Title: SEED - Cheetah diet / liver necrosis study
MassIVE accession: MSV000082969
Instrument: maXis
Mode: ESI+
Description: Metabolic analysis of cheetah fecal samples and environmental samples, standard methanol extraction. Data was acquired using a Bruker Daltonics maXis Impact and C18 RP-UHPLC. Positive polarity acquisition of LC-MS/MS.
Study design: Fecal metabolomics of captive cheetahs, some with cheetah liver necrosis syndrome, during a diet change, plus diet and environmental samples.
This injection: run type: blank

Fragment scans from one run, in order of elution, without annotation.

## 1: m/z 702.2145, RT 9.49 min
1) 223.0626;393
2) 225.0450;144
3) 266.9954;128
4) 281.0504;175
5) 285.0107;215
6) 297.0814;98
7) 299.0633;292
8) 300.0588;93
9) 301.0579;110
10) 341.0197;133
11) 355.0696;999
12) 356.0740;296
13) 357.0706;215
14) 359.0280;358
15) 360.0276;136
16) 371.1025;233
17) 372.1000;133
18) 429.0880;187

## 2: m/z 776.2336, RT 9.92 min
1) 223.0642;268
2) 225.0432;97
3) 281.0514;171
4) 285.0108;188
5) 297.0826;106
6) 299.0621;381
7) 300.0637;99
8) 341.0180;159
9) 355.0708;999
10) 356.0718;341
11) 357.0680;214
12) 359.0284;343
13) 371.1008;370
14) 372.1011;125
15) 373.0980;105
16) 429.0889;219
17) 430.0889;108
18) 445.1193;83

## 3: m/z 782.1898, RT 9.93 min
1) 223.0625;41
2) 225.0598;41
3) 281.0486;36
4) 285.0099;35
5) 299.0624;45
6) 300.0651;37
7) 301.0615;33
8) 355.0697;96
9) 356.0700;105
10) 357.0690;167
11) 358.0717;89
12) 359.0310;41
13) 359.0697;33
14) 360.0299;41
15) 361.0283;37
16) 372.1007;33
17) 431.0844;40
18) 782.1878;999

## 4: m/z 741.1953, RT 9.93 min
1) 147.0659;183
2) 149.0449;448
3) 167.0563;288
4) 221.0833;204
5) 225.0422;224
6) 239.0945;312
7) 281.0517;525
8) 282.0522;134
9) 299.0617;999
10) 300.0614;245
11) 301.0569;208
12) 341.0179;191
13) 344.9792;217
14) 355.0700;233
15) 359.0284;504
16) 360.0293;183
17) 415.0374;314
18) 429.0875;168

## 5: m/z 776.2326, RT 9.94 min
1) 223.0632;345
2) 225.0432;107
3) 267.0008;79
4) 281.0525;189
5) 285.0131;199
6) 299.0625;349
7) 300.0633;86
8) 301.0609;79
9) 341.0187;203
10) 355.0701;999
11) 356.0714;350
12) 357.0714;158
13) 359.0290;375
14) 360.0296;119
15) 371.1011;318
16) 372.0999;95
17) 429.0890;208
18) 430.0909;101

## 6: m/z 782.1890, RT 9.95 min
1) 224.0597;32
2) 266.9956;33
3) 282.0532;50
4) 285.0099;53
5) 297.0779;32
6) 299.0671;28
7) 301.0548;84
8) 355.0700;96
9) 356.0718;83
10) 357.0707;144
11) 358.0685;47
12) 359.0269;54
13) 361.0321;47
14) 373.0983;42
15) 374.1010;31
16) 429.0874;30
17) 432.0925;36
18) 782.1913;999

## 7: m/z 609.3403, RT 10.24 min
1) 109.0997;65
2) 283.2622;273
3) 284.2651;79
4) 311.2984;125
5) 355.0673;77
6) 393.2965;100
7) 607.3217;125
8) 607.4040;100
9) 607.5269;110
10) 607.5991;57
11) 609.3404;999

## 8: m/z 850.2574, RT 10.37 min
1) 223.0633;195
2) 266.9996;66
3) 281.0513;125
4) 285.0106;107
5) 299.0606;170
6) 341.0175;117
7) 355.0700;999
8) 356.0697;313
9) 357.0691;178
10) 359.0287;233
11) 360.0329;62
12) 371.1009;369
13) 372.1003;128
14) 373.0947;75
15) 429.0899;219
16) 430.0892;74
17) 431.0876;65
18) 445.1212;115

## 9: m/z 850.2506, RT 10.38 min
1) 223.0638;217
2) 266.9996;77
3) 281.0524;158
4) 285.0094;136
5) 297.0836;97
6) 299.0616;317
7) 341.0190;134
8) 355.0698;999
9) 356.0705;345
10) 357.0683;198
11) 359.0283;296
12) 360.0294;92
13) 371.1012;417
14) 372.1020;150
15) 373.0953;92
16) 429.0884;282
17) 430.0906;89
18) 445.1208;107

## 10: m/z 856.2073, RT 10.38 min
1) 285.0101;134
2) 299.0612;200
3) 300.0615;115
4) 301.0565;156
5) 343.0187;118
6) 355.0711;539
7) 356.0698;478
8) 357.0670;678
9) 358.0690;270
10) 359.0276;167
11) 360.0302;149
12) 361.0262;149
13) 371.1007;139
14) 372.1005;216
15) 373.0965;176
16) 431.0857;152
17) 432.0903;138
18) 856.2061;999

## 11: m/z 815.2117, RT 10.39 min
1) 73.0496;102
2) 149.0475;128
3) 167.0557;167
4) 221.0853;200
5) 225.0438;91
6) 239.0933;355
7) 240.0986;125
8) 281.0504;366
9) 285.0099;273
10) 299.0594;433
11) 301.0634;152
12) 355.0707;999
13) 356.0691;330
14) 357.0708;153
15) 359.0285;234
16) 360.0273;99
17) 415.0367;117
18) 416.0329;92

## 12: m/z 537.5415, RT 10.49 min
1) 256.2631;199
2) 281.2981;140
3) 282.2793;999
4) 283.2860;259
5) 284.2937;89
6) 299.0586;77
7) 299.3034;167
8) 318.7914;122
9) 336.8019;72
10) 363.7860;138
11) 381.7939;171
12) 408.7875;145
13) 426.8020;90
14) 453.7860;162
15) 471.7938;72
16) 535.3199;85
17) 535.3842;78
18) 535.4377;106

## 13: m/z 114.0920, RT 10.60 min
1) 69.0343;47
2) 86.0611;984
3) 114.0919;999

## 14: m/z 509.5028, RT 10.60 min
1) 142.9370;57
2) 226.2214;96
3) 253.2659;206
4) 254.2470;991
5) 255.2522;312
6) 256.2616;59
7) 271.2764;225
8) 281.2939;292
9) 282.2795;999
10) 283.2834;231
11) 299.3077;259
12) 300.3117;96
13) 310.3087;180
14) 311.3146;79
15) 393.2905;162
16) 506.3409;83
17) 507.2535;53
18) 507.3289;86

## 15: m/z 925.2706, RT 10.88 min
1) 223.0647;320
2) 281.0515;197
3) 285.0093;177
4) 299.0630;353
5) 300.0613;111
6) 341.0159;157
7) 355.0715;999
8) 356.0695;424
9) 357.0682;289
10) 358.0672;107
11) 359.0277;475
12) 371.1010;562
13) 372.1011;250
14) 374.1017;85
15) 429.0893;440
16) 430.0859;210
17) 431.0883;135
18) 445.1169;225

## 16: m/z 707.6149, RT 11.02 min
1) 393.3008;103
2) 707.6152;999

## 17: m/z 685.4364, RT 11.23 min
1) 685.4368;999

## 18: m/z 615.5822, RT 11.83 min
1) 613.3366;51
2) 615.5787;999

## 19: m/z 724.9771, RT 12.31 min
1) 582.0181;116
2) 602.0267;77
3) 637.9503;41
4) 663.9435;48
5) 681.9601;129
6) 683.9508;248
7) 684.9532;44
8) 685.9479;120
9) 701.9612;999
10) 702.9663;174
11) 703.9590;460
12) 704.9618;71
13) 711.9584;188
14) 713.9583;128
15) 724.9844;46

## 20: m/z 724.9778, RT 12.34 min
1) 582.0142;70
2) 602.0261;74
3) 637.9467;33
4) 663.9500;31
5) 681.9570;140
6) 682.9518;32
7) 683.9475;260
8) 684.9584;51
9) 685.9492;141
10) 701.9620;999
11) 702.9654;149
12) 703.9593;420
13) 704.9639;59
14) 711.9568;215
15) 712.9553;42
16) 713.9539;122
17) 724.9746;56

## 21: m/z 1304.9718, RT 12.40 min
1) 683.9517;244
2) 684.9507;35
3) 685.9496;98
4) 701.8788;35
5) 701.9602;999
6) 702.9651;137
7) 703.9614;441
8) 704.9551;42
9) 711.9542;150
10) 713.9507;62
11) 1304.9630;229

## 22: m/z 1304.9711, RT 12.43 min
1) 683.9457;209
2) 684.9733;36
3) 685.9539;92
4) 701.9617;999
5) 702.9633;140
6) 703.9598;422
7) 704.9759;38
8) 711.9507;175
9) 712.9557;36
10) 713.9495;91
11) 1304.9648;203
